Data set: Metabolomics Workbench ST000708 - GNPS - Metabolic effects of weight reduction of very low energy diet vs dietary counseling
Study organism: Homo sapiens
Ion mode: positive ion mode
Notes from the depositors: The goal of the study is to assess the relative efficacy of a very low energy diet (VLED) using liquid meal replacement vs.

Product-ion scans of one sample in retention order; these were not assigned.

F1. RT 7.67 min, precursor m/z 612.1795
147.0622	2
221.0869	4
223.0816	3
266.9986	4
267.9944	1
268.9958	3
281.0504	5
282.0515	2
283.0468	4
313.2719	9
314.2756	7
315.2753	4
328.9620	1
338.2801	6
339.2804	3
355.0692	11
356.0707	4
357.0695	10
400.9784	1
402.9845	3
416.0257	2
417.0274	4
575.4880	2
576.2077	1
576.5115	18
577.5075	100
579.1251	2
595.5383	1
612.1823	76

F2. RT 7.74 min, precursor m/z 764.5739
101.1104	1
102.1270	10
184.0741	1
369.3547	1
577.5193	1
578.9983	1
579.5297	19
579.5579	2
579.5843	1
607.3812	1
607.4017	2
640.6001	1
663.4572	5
733.5442	1
762.1399	2
764.5743	100

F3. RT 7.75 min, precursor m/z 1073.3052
267.0208	2
281.0448	1
297.0783	4
326.9595	2
341.0205	5
355.0689	12
355.0928	1
356.0849	4
371.0995	5
371.1295	1
372.0839	1
372.0984	7
429.0862	9
430.0847	9
445.1354	3
446.1094	2
446.1270	3
519.1608	3
652.6124	2
799.1771	1
1038.2422	3
1038.3048	5
1073.3054	100

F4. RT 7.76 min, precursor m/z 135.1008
73.0676	100
75.0719	3
89.0609	44
117.0925	7
135.1035	75

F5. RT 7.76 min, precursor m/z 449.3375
59.0636	85
356.0615	3
409.8365	14
449.3353	100

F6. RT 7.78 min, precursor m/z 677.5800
59.0634	23
369.3411	2
379.2792	1
379.3026	2
380.2881	9
579.5439	14
677.5780	100

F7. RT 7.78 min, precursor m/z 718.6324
83.0919	2
100.1127	20
319.1931	6
319.2168	2
321.2101	2
322.2101	2
341.3046	2
375.2274	2
376.2123	1
603.5311	4
603.5580	1
658.4833	12
658.5168	1
718.6340	100

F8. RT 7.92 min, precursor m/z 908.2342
147.0655	1
184.0673	1
223.0533	1
223.0655	1
266.9982	2
281.0496	7
341.0169	5
341.0465	1
342.0398	1
355.0682	16
371.0985	18
429.0841	7
445.1143	10
445.1378	3
490.3479	1
490.3726	2
519.1498	2
521.1293	1
640.6139	2
743.5466	1
764.5937	5
764.6354	2
813.3832	1
821.1302	1
823.6639	33
823.7329	1
848.1075	2
848.1409	2
848.6183	3
848.6499	2
850.6415	2
850.6712	3
850.7015	2
878.1015	1
890.5673	1
908.2364	100

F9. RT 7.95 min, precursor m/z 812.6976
184.0723	39
185.0765	3
253.2803	1
254.2820	2
262.2466	1
264.2590	1
264.2733	11
265.2723	10
266.2717	3
613.6016	1
613.6190	1
614.6149	6
627.5318	5
631.6284	5
632.6199	28
650.6176	4
650.6450	1
752.4896	2
753.5807	5
764.5587	2
764.5848	20
765.5959	4
783.1218	1
792.6823	2
794.6828	100
801.6810	40
810.0204	12
810.0766	2

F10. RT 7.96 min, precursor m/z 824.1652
86.0977	1
146.9892	2
619.6134	5
640.5801	5
640.6041	42
641.5992	39
642.5697	3
683.5942	2
683.6108	3
764.5939	68
764.6386	5
765.5475	3
765.5979	100
789.6710	2
822.0284	1

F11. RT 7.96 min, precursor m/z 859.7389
184.0752	84
387.3020	13
602.5045	12
618.5165	8
799.4880	5
799.6457	33
801.6730	100
801.7065	66
832.6454	15
832.6760	5
832.6946	19
841.7319	5

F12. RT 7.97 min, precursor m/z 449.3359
59.0625	69
350.3301	1
420.3128	5
449.3369	100
